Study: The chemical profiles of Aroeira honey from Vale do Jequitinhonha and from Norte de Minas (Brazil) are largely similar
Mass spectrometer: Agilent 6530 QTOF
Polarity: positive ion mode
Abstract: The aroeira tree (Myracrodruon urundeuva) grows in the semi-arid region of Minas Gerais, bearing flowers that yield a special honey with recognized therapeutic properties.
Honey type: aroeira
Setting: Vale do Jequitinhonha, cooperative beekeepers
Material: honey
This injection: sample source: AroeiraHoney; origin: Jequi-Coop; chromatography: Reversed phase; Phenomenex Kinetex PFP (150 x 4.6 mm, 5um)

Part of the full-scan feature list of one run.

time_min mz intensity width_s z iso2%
2.59 126.055 2.3e3 11 - -
2.59 1108.324 1.5e3 5 2 -
2.59 856.241 1.4e3 6 2 -
2.59 1262.389 1.3e3 7 - -
2.59 1092.339 1.2e3 5 2 -
2.59 130.086 1.1e3 3 - -
2.59 1343.408 1.1e3 6 - -
2.60 1019.309 3.8e3 7 2 -
2.60 277.177 2.4e3 2 - -
2.60 1027.299 2.0e3 8 2 -
2.60 1181.362 1.9e3 6 2 -
2.60 1198.359 1.8e3 7 - -
2.60 848.754 1.5e3 8 - -
2.61 1021.831 2.0e3 6 - -
2.61 1271.396 1.9e3 8 2 -
2.61 119.115 1.4e3 4 - -
2.61 1182.373 1.4e3 9 2 -
2.61 773.104 1.1e3 5 - -
2.61 1035.306 1.0e3 4 - -
2.62 1190.870 3.2e3 8 1 -
2.62 1352.416 1.2e3 4 2 -
2.63 184.070 2.7e3 5 - -
2.63 602.229 2.1e3 4 - -
2.63 1262.890 1.2e3 7 - -
2.63 1355.434 1.2e3 4 - -
2.63 1337.418 1.0e3 5 - -
2.63 1280.400 4.3e3 5 2 -
2.63 1022.332 1.4e3 4 - -
2.63 1532.483 1.2e3 2 - -
2.63 257.148 1.1e3 3 - -
2.64 517.161 2.3e3 8 - -
2.64 1288.389 2.1e3 4 2 -
2.64 1273.410 1.8e3 4 - -
2.64 1183.373 1.1e3 5 - -
2.64 783.223 9.9e2 3 - -
2.65 1063.265 2.7e3 5 1 -
2.66 703.194 4.3e3 8 2 -
2.66 1117.332 3.6e3 6 2 -
2.66 1190.369 2.8e3 8 1 -
2.66 1101.855 2.0e3 6 2 -
2.66 871.251 2.0e3 10 - -
2.66 1361.426 1.6e3 6 2 -
2.66 180.086 1.6e3 2 - -
2.66 1198.860 1.6e3 7 2 -
2.67 280.093 3.6e3 2 - -
2.67 124.076 3.3e3 4 - -
2.67 383.080 2.9e3 4 - -
2.67 337.021 2.4e3 15 - -
2.67 451.611 2.0e3 5 - -
2.67 613.664 1.9e3 4 - -
2.67 526.147 1.9e3 10 - -
2.67 205.079 1.9e3 4 - -
2.67 439.051 1.8e3 10 - -
2.67 622.166 1.6e3 7 - -
2.67 1047.289 1.6e3 7 - -
2.67 499.162 1.5e3 3 - -
2.67 469.063 1.5e3 8 - -
2.67 396.037 1.3e3 5 - -
2.67 649.126 1.2e3 6 - -
2.67 307.060 1.2e3 5 - -
2.67 179.071 1.1e3 4 - -
2.68 358.148 3.4e3 3 - -
2.68 266.122 1.8e3 3 - -
2.68 901.211 1.7e3 7 - -
2.68 407.106 1.3e3 9 - -
2.68 694.688 1.3e3 6 - -
2.68 558.089 1.1e3 8 - -
2.68 161.057 1.0e3 5 - -
2.69 396.186 3.8e3 4 - -
2.69 687.214 3.7e3 5 2 -
2.69 382.136 3.6e3 4 - -
2.69 849.269 2.8e3 9 2 -
2.69 331.060 2.7e3 21 - -
2.69 185.040 2.6e3 5 - -
2.69 394.171 2.5e3 5 - -
2.69 112.076 2.5e3 17 - -
2.69 288.109 1.9e3 2 - -
2.69 301.050 1.9e3 18 - -
2.69 217.124 1.9e3 3 - -
2.69 324.128 1.7e3 7 - -
2.69 439.055 1.7e3 10 - -
2.69 376.161 1.7e3 14 - -
2.69 170.081 1.5e3 7 - -
2.69 305.136 1.4e3 2 - -
2.69 380.157 1.4e3 4 - -
2.69 304.101 1.3e3 6 - -
2.69 211.020 1.3e3 8 - -
2.69 146.054 1.3e3 10 - -
2.69 127.072 1.3e3 6 - -
2.69 300.144 1.2e3 3 - -
2.69 423.085 1.1e3 8 - -
2.69 520.198 1.0e3 2 - -
2.69 247.040 3.5e3 20 - -
2.69 597.187 3.4e3 4 2 -
2.69 188.091 3.0e3 7 - -
2.69 345.102 2.7e3 5 - -
2.69 326.133 2.7e3 3 - -
2.69 286.128 2.2e3 3 - -
2.69 205.082 2.0e3 6 - -
2.69 369.030 2.0e3 16 - -
2.69 169.048 1.9e3 8 - -
2.69 306.155 1.7e3 4 - -
2.69 255.074 1.6e3 6 - -
2.69 540.226 1.5e3 6 - -
2.69 246.135 1.5e3 4 - -
2.69 549.091 1.5e3 11 - -
2.69 264.144 1.4e3 5 - -
2.69 200.127 1.4e3 6 - -
2.70 146.117 4.2e3 3 - -
2.70 264.077 3.8e3 7 2 -
2.70 434.118 3.7e3 5 2 -
2.70 435.636 2.6e3 7 2 -
2.70 245.052 2.6e3 11 - -
2.70 234.135 2.3e3 4 - -
2.70 379.033 2.0e3 12 - -
2.70 271.043 1.8e3 4 - -
2.70 318.156 1.7e3 6 - -
2.70 275.993 1.4e3 12 - -
2.70 577.106 1.4e3 4 - -
2.70 387.039 1.2e3 8 - -
2.70 154.087 1.1e3 4 - -
2.71 116.047 3.9e3 5 - -
2.71 307.011 3.4e3 12 - -
2.71 361.082 3.3e3 5 - -
2.71 739.160 3.2e3 7 1 46
2.71 502.154 2.6e3 5 - -
2.71 664.204 2.5e3 2 - -
2.71 245.049 2.4e3 5 - -
2.71 706.180 2.1e3 4 - -
2.71 452.110 1.6e3 6 - -
2.71 444.625 1.5e3 3 - -
2.71 133.048 1.4e3 2 - -
2.71 265.022 1.4e3 7 - -
2.71 442.107 1.4e3 10 - -
2.71 244.942 1.2e3 12 - -
2.71 615.182 1.2e3 5 - -
2.71 350.074 1.2e3 12 - -
2.71 293.000 1.1e3 4 - -
2.72 323.217 3.7e3 3 - -
2.72 261.028 3.1e3 9 - -
2.72 184.095 3.0e3 5 - -
2.72 370.084 2.4e3 8 - -
2.72 289.000 2.3e3 15 - -
2.72 229.030 2.1e3 15 - -
2.72 199.022 1.9e3 5 - -
2.72 283.040 1.7e3 10 - -
2.72 533.657 1.5e3 4 - -
2.72 723.186 1.2e3 7 - -
2.72 126.090 1.2e3 4 - -
2.73 106.065 3.5e3 4 - -
2.73 277.050 3.1e3 19 - -
2.73 261.031 3.1e3 6 - -
2.73 273.072 2.8e3 4 - -
2.73 122.096 2.6e3 2 - -
2.73 103.062 2.2e3 4 - -
2.73 289.051 2.0e3 6 - -
2.73 307.063 1.7e3 3 - -
2.73 441.090 1.6e3 7 - -
2.73 354.609 1.5e3 9 - -
2.73 367.173 1.5e3 5 - -
2.73 273.185 1.1e3 4 - -
2.73 156.022 1.1e3 2 - -
2.73 885.236 1.0e3 3 - -
2.74 533.148 3.0e3 10 - -
2.74 291.040 2.7e3 12 - -
2.74 381.135 2.7e3 5 - -
2.74 152.986 2.6e3 28 - -
2.74 295.011 2.5e3 5 - -
2.74 759.162 2.5e3 5 - -
2.74 183.047 2.1e3 6 - -
2.74 279.002 1.4e3 7 - -
2.74 136.044 1.3e3 8 - -
2.74 369.078 1.2e3 8 - -
2.74 657.071 1.2e3 9 - -
2.74 921.216 1.1e3 7 - -
2.74 309.015 1.0e3 5 - -
2.74 187.018 3.2e3 19 - -
2.74 124.992 2.7e3 16 - -
2.74 243.018 2.3e3 10 - -
2.74 182.536 2.1e3 6 - -
2.74 585.115 1.3e3 19 - -
2.74 127.072 1.2e3 24 - -
2.74 497.056 1.2e3 3 - -
2.74 210.968 1.1e3 4 - -
2.74 155.951 1.1e3 4 - -
2.74 201.042 1.1e3 3 - -
2.75 126.948 3.8e3 26 - -
2.75 182.996 3.7e3 17 - -
2.75 198.969 3.6e3 22 - -
2.75 234.990 3.3e3 25 - -
2.75 433.020 2.7e3 15 - -
2.75 167.024 2.5e3 13 - -
2.75 146.023 2.4e3 18 - -
2.75 597.109 2.2e3 18 - -
2.75 641.097 1.7e3 11 - -
2.75 205.030 1.5e3 16 - -
2.75 391.284 1.4e3 10 - -
2.75 227.043 1.2e3 5 - -
2.75 595.070 1.2e3 5 - -
2.76 219.018 3.7e3 19 - -
